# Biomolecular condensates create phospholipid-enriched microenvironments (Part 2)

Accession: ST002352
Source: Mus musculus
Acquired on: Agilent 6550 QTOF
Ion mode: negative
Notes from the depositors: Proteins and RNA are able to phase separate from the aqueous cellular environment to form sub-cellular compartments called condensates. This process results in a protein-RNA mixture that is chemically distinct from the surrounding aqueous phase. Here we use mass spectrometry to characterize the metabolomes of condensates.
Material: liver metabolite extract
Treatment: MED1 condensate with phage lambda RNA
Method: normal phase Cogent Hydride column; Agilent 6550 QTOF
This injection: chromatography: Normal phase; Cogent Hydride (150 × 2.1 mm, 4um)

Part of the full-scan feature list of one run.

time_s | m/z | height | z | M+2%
90 | 365.008 | 1.3e4 | - | -
90 | 374.010 | 1.3e4 | - | -
91 | 130.944 | 3.6e4 | - | -
91 | 426.216 | 2.3e4 | - | -
91 | 218.965 | 2.3e4 | - | -
91 | 257.176 | 1.7e4 | - | -
91 | 306.033 | 1.5e4 | - | -
91 | 302.012 | 1.4e4 | - | -
91 | 286.000 | 1.2e4 | - | -
91 | 396.012 | 1.1e4 | - | -
91 | 180.000 | 1.1e4 | - | -
92 | 317.038 | 3.1e4 | - | -
92 | 385.001 | 2.4e4 | - | -
92 | 627.582 | 1.5e4 | - | -
92 | 508.036 | 1.4e4 | - | -
92 | 327.217 | 1.2e4 | - | -
92 | 320.005 | 1.1e4 | - | -
92 | 735.026 | 1.1e4 | - | -
92 | 526.024 | 1.1e4 | - | -
92 | 529.474 | 9.9e3 | - | -
93 | 189.056 | 2.7e4 | - | -
93 | 554.274 | 2.0e4 | - | -
93 | 303.002 | 1.9e4 | - | -
93 | 188.000 | 1.9e4 | - | -
93 | 485.287 | 1.8e4 | - | -
93 | 287.001 | 1.8e4 | - | -
93 | 320.998 | 1.8e4 | - | -
93 | 330.004 | 1.7e4 | - | -
93 | 329.233 | 1.5e4 | - | -
93 | 270.994 | 1.5e4 | - | -
93 | 439.138 | 1.5e4 | - | -
93 | 413.009 | 1.4e4 | - | -
93 | 100.961 | 1.2e4 | - | -
93 | 154.997 | 1.1e4 | - | -
93 | 837.030 | 1.1e4 | - | -
93 | 773.027 | 1.1e4 | - | -
93 | 825.030 | 1.0e4 | - | -
93 | 452.013 | 1.0e4 | - | -
93 | 488.020 | 1.0e4 | - | -
93 | 478.017 | 1.0e4 | - | -
93 | 377.997 | 1.0e4 | - | -
94 | 436.281 | 4.3e4 | - | -
94 | 437.138 | 3.7e4 | - | -
94 | 188.982 | 3.3e4 | - | -
94 | 153.005 | 2.9e4 | - | -
94 | 235.999 | 2.0e4 | - | -
94 | 609.025 | 1.4e4 | - | -
94 | 655.614 | 1.4e4 | - | -
94 | 669.630 | 1.3e4 | - | -
94 | 350.011 | 1.3e4 | - | -
94 | 498.020 | 1.2e4 | - | -
94 | 276.025 | 1.1e4 | - | -
94 | 299.005 | 1.1e4 | - | -
94 | 809.031 | 1.0e4 | - | -
95 | 556.289 | 3.8e4 | - | -
95 | 434.268 | 3.0e4 | - | -
95 | 261.022 | 2.6e4 | - | -
95 | 375.983 | 2.4e4 | - | -
95 | 399.179 | 2.4e4 | - | -
95 | 438.279 | 1.9e4 | - | -
95 | 429.008 | 1.7e4 | - | -
95 | 641.599 | 1.7e4 | - | -
95 | 138.891 | 1.3e4 | - | -
95 | 353.138 | 1.3e4 | - | -
95 | 683.646 | 1.2e4 | - | -
96 | 457.221 | 2.5e4 | - | -
96 | 94.925 | 1.9e4 | - | -
96 | 411.180 | 1.5e4 | - | -
96 | 450.263 | 1.4e4 | - | -
96 | 365.139 | 1.2e4 | - | -
96 | 366.017 | 1.2e4 | - | -
97 | 317.044 | 4.0e4 | - | -
97 | 92.928 | 2.7e4 | - | -
97 | 452.276 | 2.1e4 | - | -
97 | 222.950 | 1.5e4 | - | -
97 | 235.954 | 1.4e4 | - | -
97 | 212.931 | 1.4e4 | - | -
97 | 697.662 | 1.3e4 | - | -
98 | 172.958 | 2.6e4 | - | -
98 | 190.960 | 2.4e4 | - | -
98 | 215.067 | 1.8e4 | - | -
98 | 211.932 | 1.8e4 | - | -
98 | 333.155 | 1.3e4 | - | -
98 | 330.166 | 1.2e4 | - | -
98 | 469.222 | 1.1e4 | - | -
99 | 270.208 | 3.6e4 | - | -
99 | 140.978 | 3.1e4 | - | -
99 | 245.103 | 2.9e4 | - | -
99 | 254.991 | 1.9e4 | - | -
99 | 424.301 | 1.8e4 | - | -
99 | 195.978 | 1.4e4 | - | -
99 | 268.902 | 1.3e4 | - | -
99 | 286.912 | 1.1e4 | - | -
99 | 193.981 | 1.1e4 | - | -
100 | 258.921 | 3.3e4 | - | -
100 | 198.955 | 2.9e4 | - | -
100 | 629.333 | 2.1e4 | - | -
100 | 252.942 | 1.8e4 | - | -
100 | 205.035 | 1.7e4 | - | -
100 | 70.946 | 1.5e4 | - | -
